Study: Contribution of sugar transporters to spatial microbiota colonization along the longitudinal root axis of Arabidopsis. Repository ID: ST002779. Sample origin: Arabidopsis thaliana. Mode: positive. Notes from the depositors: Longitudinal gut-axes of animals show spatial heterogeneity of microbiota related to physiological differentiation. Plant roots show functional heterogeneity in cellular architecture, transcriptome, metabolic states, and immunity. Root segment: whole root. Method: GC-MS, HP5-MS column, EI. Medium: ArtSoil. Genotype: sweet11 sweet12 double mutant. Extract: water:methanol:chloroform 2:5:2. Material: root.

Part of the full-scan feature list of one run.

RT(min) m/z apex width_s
10.93 307.1 2.3e4 2
10.93 101.0 2.3e4 2
10.93 265.1 2.1e4 2
10.93 217.0 1.9e4 2
10.93 263.1 1.7e4 2
10.93 117.0 1.7e4 2
10.93 131.0 1.5e4 2
10.93 171.0 1.5e4 2
11.02 174.1 1.5e4 4
11.03 73.1 5.0e4 2
11.03 117.1 3.6e4 2
11.03 116.1 2.1e4 2
11.11 159.1 1.4e5 2
11.11 155.1 7.8e4 2
11.11 83.1 7.7e4 2
11.11 75.0 5.7e4 2
11.11 143.0 4.1e4 2
11.11 117.0 3.1e4 2
11.11 231.1 2.0e4 2
11.11 73.1 8.9e4 2
11.11 97.1 6.9e4 2
11.11 216.1 5.1e4 2
11.11 245.1 4.7e4 2
11.11 215.1 4.3e4 2
11.11 69.1 3.3e4 2
11.11 139.1 2.9e4 2
11.11 125.1 2.0e4 2
11.11 213.1 1.9e4 2
11.11 111.1 1.8e4 2
11.11 127.1 1.6e4 2
11.11 129.0 1.4e4 2
11.11 229.1 1.3e4 2
11.13 191.1 1.6e4 2
11.23 176.1 1.5e4 2
11.23 217.1 1.4e4 2
11.25 100.1 3.8e4 2
11.25 188.1 1.8e4 2
11.25 117.0 1.2e4 2
11.25 232.1 2.6e5 2
11.25 218.1 4.6e4 2
